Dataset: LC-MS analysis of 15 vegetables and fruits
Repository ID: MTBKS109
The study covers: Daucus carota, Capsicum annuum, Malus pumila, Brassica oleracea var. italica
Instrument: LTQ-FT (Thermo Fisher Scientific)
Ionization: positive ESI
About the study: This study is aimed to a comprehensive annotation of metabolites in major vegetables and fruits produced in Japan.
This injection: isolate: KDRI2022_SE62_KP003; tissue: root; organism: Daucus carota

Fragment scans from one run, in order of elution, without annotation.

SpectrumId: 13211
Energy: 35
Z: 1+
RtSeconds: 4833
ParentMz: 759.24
mzs: [249.18,297.53,298.22,319.94,321.22,322.15,323.20,360.13,368.96,390.99,451.36,452.32,457.04,483.14,484.26,557.33,560.30,621.15,622.08,641.05,667.37,687.31,700.27,702.78,723.98,725.56,738.78,742.33]
intensities: [3,4,7,4,14,13,4,4,5,3,23,60,3,91,100,3,5,26,44,8,3,10,6,3,3,4,3,4]

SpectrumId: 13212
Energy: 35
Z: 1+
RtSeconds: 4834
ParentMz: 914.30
mzs: [321.42,382.60,409.41,425.44,467.14,493.52,543.60,547.72,587.74,622.75,670.42,700.83,719.04,731.21,784.25,823.43,850.10,853.50,868.56,882.82,897.15,912.19]
intensities: [25,27,21,22,40,25,63,10,20,48,54,24,30,49,19,45,22,100,15,35,18,18]

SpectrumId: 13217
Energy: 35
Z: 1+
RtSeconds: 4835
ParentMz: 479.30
mzs: [263.51,264.33,307.36,337.24,338.35,416.99,418.06,460.53,461.31]
intensities: [4,4,2,28,99,2,8,40,100]

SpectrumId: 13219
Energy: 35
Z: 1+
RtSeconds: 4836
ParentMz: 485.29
mzs: [147.14,179.99,226.35,259.36,271.06,281.19,322.12,323.08,325.22,335.84,353.11,369.34,370.64,373.07,398.57,399.57,421.23,422.68,427.02,435.34,438.23,439.35,449.21,453.20,455.35,467.04,467.66,470.39]
intensities: [14,14,20,16,18,28,19,40,23,12,28,13,10,13,15,11,18,14,18,15,23,19,10,20,18,100,21,27]

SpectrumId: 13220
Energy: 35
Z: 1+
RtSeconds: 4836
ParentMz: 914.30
mzs: [411.30,418.18,445.40,483.19,493.35,547.12,549.16,579.34,588.87,713.61,760.12,783.05,825.71,830.44,854.51,867.16,895.81,914.23]
intensities: [16,15,9,18,6,17,22,28,18,6,14,30,21,15,6,13,100,31]

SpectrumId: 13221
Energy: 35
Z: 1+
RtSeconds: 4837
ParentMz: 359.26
mzs: [137.18,211.13,227.13,247.29,251.12,265.28,273.06,296.02,313.13,322.51,323.33,341.08]
intensities: [2,2,3,3,19,9,4,8,5,3,5,100]

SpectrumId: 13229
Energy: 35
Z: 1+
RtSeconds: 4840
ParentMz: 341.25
mzs: [307.37,325.20]
intensities: [4,100]

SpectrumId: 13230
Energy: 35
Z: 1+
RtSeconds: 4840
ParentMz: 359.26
mzs: [121.04,150.97,185.06,196.85,247.21,251.24,265.12,268.95,271.00,287.31,296.59,315.14,317.90,323.25,337.56,340.48,341.21,350.86,359.24]
intensities: [3,2,2,3,10,10,5,2,4,5,4,3,2,7,3,15,100,3,8]

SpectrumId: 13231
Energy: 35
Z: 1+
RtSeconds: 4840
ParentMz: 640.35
mzs: [220.04,286.19,337.05,369.90,478.23,502.19,538.06,556.29,568.17,586.23,590.21,604.22,622.23]
intensities: [5,3,3,2,2,3,7,57,2,13,2,44,100]

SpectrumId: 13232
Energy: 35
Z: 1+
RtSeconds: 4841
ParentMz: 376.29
mzs: [121.74,122.99,133.04,150.97,179.12,212.14,237.24,246.19,260.33,264.95,287.99,295.45,303.73,304.40,309.38,320.04,326.24,327.36,328.35,339.84,341.30,348.32,355.98,357.36,358.40,359.32,367.19,376.57]
intensities: [7,6,9,9,3,3,4,3,3,3,5,3,3,2,4,5,19,100,23,4,14,5,3,32,22,25,7,3]

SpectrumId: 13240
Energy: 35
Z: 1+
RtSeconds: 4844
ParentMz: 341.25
mzs: [307.21,325.19]
intensities: [5,100]

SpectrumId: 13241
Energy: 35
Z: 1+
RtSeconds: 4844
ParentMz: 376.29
mzs: [122.07,143.14,151.03,152.94,154.82,212.12,239.20,261.05,271.54,293.94,294.72,312.94,318.39,319.60,327.27,328.43,330.42,331.20,338.15,339.85,341.10,348.46,354.08,357.40,358.60,359.29,366.52,374.42]
intensities: [9,12,42,8,10,14,12,17,18,11,14,10,15,17,99,41,31,15,15,40,75,11,11,55,100,36,26,8]

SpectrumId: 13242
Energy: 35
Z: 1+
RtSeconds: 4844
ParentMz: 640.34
mzs: [219.95,286.08,337.51,371.17,389.33,407.13,467.40,522.27,538.31,556.34,586.31,593.84,603.73,604.33,609.45,622.09,622.71]
intensities: [4,3,2,2,2,4,2,2,9,77,13,2,3,40,3,100,5]

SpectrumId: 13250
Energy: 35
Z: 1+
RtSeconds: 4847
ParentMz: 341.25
mzs: [307.20,325.27]
intensities: [5,100]

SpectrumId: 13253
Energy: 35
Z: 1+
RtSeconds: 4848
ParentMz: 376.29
mzs: [150.94,183.91,203.02,232.98,267.35,280.00,285.99,295.25,296.34,299.09,313.06,314.07,316.14,318.25,320.15,327.09,327.86,328.64,330.73,332.30,340.50,341.25,344.98,357.49,358.34,359.37,362.03,373.21]
intensities: [37,8,12,12,8,11,20,10,14,8,7,13,14,11,10,62,12,13,16,19,13,31,12,44,46,100,13,11]

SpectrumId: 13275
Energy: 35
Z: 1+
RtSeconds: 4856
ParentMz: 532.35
mzs: [160.02,180.66,241.26,246.91,252.21,323.32,340.10,353.23,360.49,407.26,427.46,429.56,430.76,434.51,443.28,450.86,465.26,470.43,471.39,483.26,486.21,488.22,497.35,509.97,512.02,514.39,515.32,523.70]
intensities: [13,8,14,21,9,12,16,66,8,9,15,8,15,8,13,24,20,12,11,9,24,16,72,9,16,100,29,8]

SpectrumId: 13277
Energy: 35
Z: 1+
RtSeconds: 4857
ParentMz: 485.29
mzs: [183.03,195.21,213.08,223.04,242.04,243.19,281.32,296.98,311.29,323.33,325.23,327.23,331.19,337.34,339.16,344.23,345.17,367.29,397.25,422.33,425.21,427.23,440.19,441.38,449.54,466.50,467.51,485.36]
intensities: [18,11,12,22,11,11,14,13,12,28,19,16,20,30,20,10,12,16,25,15,12,15,40,24,18,77,100,21]

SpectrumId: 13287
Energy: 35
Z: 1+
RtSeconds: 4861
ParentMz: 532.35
mzs: [179.18,184.12,222.82,255.90,261.28,263.07,326.29,333.30,337.38,351.56,353.22,357.35,386.08,388.17,394.05,405.93,409.50,427.23,431.06,443.47,460.29,465.18,469.23,497.35,498.21,505.96,514.38,515.45]
intensities: [10,9,22,29,18,16,34,10,10,12,50,18,18,9,27,12,13,16,10,13,15,21,53,63,19,10,100,87]

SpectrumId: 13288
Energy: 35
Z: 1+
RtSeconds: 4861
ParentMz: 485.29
mzs: [184.22,227.01,251.07,252.21,279.34,295.17,309.88,313.22,317.03,324.40,327.28,337.16,353.23,355.38,362.40,372.39,374.50,381.27,385.29,395.35,411.37,429.50,444.02,444.66,451.41,455.34,466.54,467.65]
intensities: [26,27,31,25,33,48,28,23,40,45,24,25,32,30,25,34,27,64,22,29,77,22,48,65,43,34,58,100]

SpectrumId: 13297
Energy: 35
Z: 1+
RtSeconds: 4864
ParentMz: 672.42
mzs: [204.96,235.17,240.06,313.24,331.05,370.60,401.50,413.72,471.42,491.45,492.38,535.18,551.29,574.23,577.68,586.38,588.09,597.62,605.96,612.39,618.26,626.36,635.88,637.08,640.07,653.63,654.42,655.30]
intensities: [4,3,4,34,100,4,5,7,7,6,17,8,10,7,8,9,6,7,4,7,14,11,8,35,7,34,39,13]

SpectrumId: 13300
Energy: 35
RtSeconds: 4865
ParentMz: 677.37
mzs: [347.16,515.39,516.32]
intensities: [2,100,15]

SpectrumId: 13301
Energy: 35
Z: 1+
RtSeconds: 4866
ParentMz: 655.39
mzs: [199.02,202.09,241.30,274.84,283.14,317.03,351.43,360.02,377.13,378.77,388.11,389.44,461.02,480.99,509.24,513.53,517.27,539.32,543.21,548.92,577.06,597.24,601.69,608.74,619.86,622.73,636.65,637.45]
intensities: [7,8,8,8,16,24,8,7,8,12,7,8,8,12,6,10,10,7,8,8,6,13,8,26,16,7,88,100]

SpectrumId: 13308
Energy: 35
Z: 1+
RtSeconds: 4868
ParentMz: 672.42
mzs: [201.05,257.55,291.24,313.39,323.22,330.56,331.21,367.06,405.37,441.25,459.53,474.14,475.21,477.29,490.76,492.52,493.14,509.60,514.45,518.66,568.74,600.65,613.40,636.37,637.28,653.31,654.34,655.17]
intensities: [4,6,7,55,4,44,100,4,6,5,5,9,5,13,6,25,15,5,5,5,4,10,9,10,17,13,94,10]

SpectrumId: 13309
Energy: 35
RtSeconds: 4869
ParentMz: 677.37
mzs: [515.37,516.35]
intensities: [100,15]

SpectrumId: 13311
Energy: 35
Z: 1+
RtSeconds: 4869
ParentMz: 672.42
mzs: [249.29,287.15,297.20,306.90,311.12,314.25,331.39,332.33,334.02,351.39,365.38,381.61,427.34,437.13,440.38,443.39,487.07,493.24,522.48,569.23,593.21,598.80,602.40,627.23,638.05,654.68,655.51,656.29]
intensities: [21,28,16,11,11,19,34,33,9,16,12,11,17,11,16,11,14,16,27,11,18,16,20,15,40,48,100,19]

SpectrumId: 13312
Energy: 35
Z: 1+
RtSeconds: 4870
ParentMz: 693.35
mzs: [294.13,335.30,360.89,431.29,455.10,501.66,531.34,536.57,561.46,565.37,569.42,589.28,594.28,595.19,612.96,625.16,630.67,632.96,635.76,638.77,647.42,657.56,661.26,672.99,674.97,675.59,676.42,683.88]
intensities: [14,22,13,18,25,17,22,10,16,12,17,14,11,33,42,10,12,17,21,14,15,10,22,12,100,54,14,14]

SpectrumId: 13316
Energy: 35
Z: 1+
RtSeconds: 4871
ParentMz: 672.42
mzs: [218.15,219.07,265.41,277.14,313.27,314.34,324.82,331.10,336.15,367.28,387.30,402.04,423.44,480.28,485.64,490.62,492.40,541.80,552.36,570.81,623.49,625.56,626.32,637.14,653.51,654.20,654.87,655.51]
intensities: [4,4,3,6,74,8,8,100,3,3,3,4,4,5,3,4,41,3,7,8,4,3,9,9,27,49,21,14]

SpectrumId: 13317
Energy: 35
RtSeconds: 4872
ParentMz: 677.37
mzs: [515.34,516.30]
intensities: [100,16]

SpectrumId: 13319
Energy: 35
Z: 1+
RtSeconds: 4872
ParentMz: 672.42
mzs: [196.90,288.08,313.35,314.30,330.91,332.22,384.99,431.08,455.20,478.14,481.34,492.50,493.85,494.67,511.04,525.15,560.56,573.48,591.36,610.37,612.96,626.89,628.94,631.52,638.46,649.68,654.65,655.60]
intensities: [14,17,77,33,51,100,12,13,13,18,21,15,68,13,19,18,13,12,31,22,15,19,14,16,23,17,23,61]

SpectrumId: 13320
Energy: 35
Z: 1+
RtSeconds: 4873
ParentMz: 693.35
mzs: [289.01,290.43,292.94,311.31,321.44,325.08,330.17,341.24,398.32,407.40,470.99,497.48,531.31,535.34,577.15,596.41,601.49,603.35,605.48,613.70,634.79,646.89,649.69,656.93,674.69,675.44,677.44,683.46]
intensities: [27,24,26,43,27,45,25,42,27,35,55,30,31,30,34,39,40,42,37,100,26,78,31,28,53,76,78,31]

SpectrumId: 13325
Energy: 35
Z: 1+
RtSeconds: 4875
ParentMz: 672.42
mzs: [237.01,290.18,314.26,317.30,319.19,331.12,332.23,347.18,349.18,365.81,378.39,393.17,418.28,427.76,476.48,479.21,484.45,492.67,493.66,525.45,555.23,572.92,598.21,609.34,610.24,642.22,654.56,655.40]
intensities: [16,28,15,12,14,47,55,17,16,17,18,10,9,11,14,16,20,35,62,16,20,27,24,16,25,13,15,100]

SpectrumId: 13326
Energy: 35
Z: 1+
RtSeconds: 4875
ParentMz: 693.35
mzs: [370.42,373.65,377.52,427.51,436.88,463.68,469.44,479.43,496.14,503.41,521.79,531.28,546.90,547.54,561.32,563.30,576.17,580.68,592.63,605.54,611.79,635.46,638.93,646.28,657.23,661.27,674.72,675.52]
intensities: [29,32,55,16,16,32,20,22,19,30,30,33,16,31,39,22,23,26,24,15,37,35,43,19,17,44,77,100]

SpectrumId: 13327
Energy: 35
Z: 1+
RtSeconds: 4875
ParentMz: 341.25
mzs: [307.16,325.16]
intensities: [6,100]

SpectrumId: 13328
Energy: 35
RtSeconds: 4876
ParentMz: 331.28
mzs: [252.79,313.26]
intensities: [2,100]

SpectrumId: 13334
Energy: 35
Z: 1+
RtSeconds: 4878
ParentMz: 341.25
mzs: [247.24,307.27,325.18]
intensities: [3,5,100]

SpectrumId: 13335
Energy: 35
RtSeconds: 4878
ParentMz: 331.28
mzs: [252.93,313.24]
intensities: [3,100]

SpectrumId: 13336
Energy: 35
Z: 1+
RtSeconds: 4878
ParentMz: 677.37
mzs: [347.17,515.34,516.34,517.38]
intensities: [2,100,58,7]

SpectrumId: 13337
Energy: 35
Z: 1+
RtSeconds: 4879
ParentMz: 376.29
mzs: [122.82,136.70,154.07,160.10,184.92,194.06,207.43,243.20,246.84,252.61,255.11,274.08,278.94,295.19,302.44,304.01,312.93,319.67,327.60,335.31,340.13,341.24,344.71,349.01,358.16,359.23,361.38,367.77]
intensities: [10,9,7,7,8,8,8,12,10,7,7,9,8,11,19,10,8,18,13,10,13,62,14,8,100,47,19,11]

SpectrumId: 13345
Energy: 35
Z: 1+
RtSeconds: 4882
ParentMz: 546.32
mzs: [215.08,290.17,308.21,314.09,342.09,349.06,399.27,417.26,471.22,528.24]
intensities: [2,5,4,16,28,3,100,53,6,6]

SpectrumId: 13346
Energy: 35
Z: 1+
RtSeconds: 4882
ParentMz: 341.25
mzs: [247.30,307.16,325.22]
intensities: [3,5,100]

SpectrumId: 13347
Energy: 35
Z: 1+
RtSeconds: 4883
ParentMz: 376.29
mzs: [122.09,122.99,150.81,152.99,186.96,197.05,223.17,226.36,227.38,254.15,280.00,288.30,305.17,308.78,313.41,327.06,330.22,332.40,340.14,341.24,345.00,347.43,355.32,358.21,359.18,362.83,367.21,367.87]
intensities: [21,19,10,12,12,19,13,13,21,16,12,12,31,16,18,13,12,11,25,100,18,12,13,96,83,10,17,15]

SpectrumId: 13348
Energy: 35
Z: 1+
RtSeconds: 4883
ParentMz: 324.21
mzs: [212.06,268.12]
intensities: [3,100]

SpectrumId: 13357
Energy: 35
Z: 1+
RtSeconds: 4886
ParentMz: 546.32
mzs: [290.06,308.10,314.19,342.20,349.21,399.37,417.20,471.19,529.15]
intensities: [3,3,11,32,2,100,47,7,3]

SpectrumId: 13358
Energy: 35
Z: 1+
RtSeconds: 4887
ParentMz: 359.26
mzs: [132.85,177.01,243.12,247.04,251.24,259.24,265.36,278.07,315.14,318.37,323.30,341.15]
intensities: [4,2,3,2,16,3,7,4,5,3,4,100]

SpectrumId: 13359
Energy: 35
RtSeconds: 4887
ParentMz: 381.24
mzs: [291.17,321.30,323.15,335.13,363.25]
intensities: [3,5,3,4,100]

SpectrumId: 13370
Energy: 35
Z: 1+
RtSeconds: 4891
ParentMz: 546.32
mzs: [290.22,308.20,314.20,342.07,399.31,417.21,471.33,528.57,529.41]
intensities: [4,3,16,29,100,46,8,6,2]

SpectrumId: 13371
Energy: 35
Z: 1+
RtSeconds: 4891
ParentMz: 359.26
mzs: [135.22,136.89,148.91,247.34,251.22,265.22,271.21,314.90,323.25,341.15,341.96,349.86]
intensities: [2,2,3,3,20,15,5,5,9,100,3,2]

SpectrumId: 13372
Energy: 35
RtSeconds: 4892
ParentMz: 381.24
mzs: [293.22,323.31,363.23,364.26]
intensities: [3,3,100,3]

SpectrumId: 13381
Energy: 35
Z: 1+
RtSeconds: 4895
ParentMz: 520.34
mzs: [183.97,502.38]
intensities: [100,55]

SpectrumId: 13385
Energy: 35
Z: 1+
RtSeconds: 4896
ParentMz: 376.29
mzs: [118.92,151.21,160.81,168.87,196.99,221.20,237.10,257.00,262.26,290.49,292.23,296.89,304.47,305.39,313.17,318.32,319.31,327.47,330.63,332.45,333.27,341.20,348.46,358.26,359.21,360.32,367.80,372.39]
intensities: [7,9,5,8,7,11,18,7,5,9,8,10,8,5,14,8,6,17,22,16,9,58,12,100,85,7,17,6]

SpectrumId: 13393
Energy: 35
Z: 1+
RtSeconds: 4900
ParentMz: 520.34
mzs: [183.95,502.35]
intensities: [100,56]
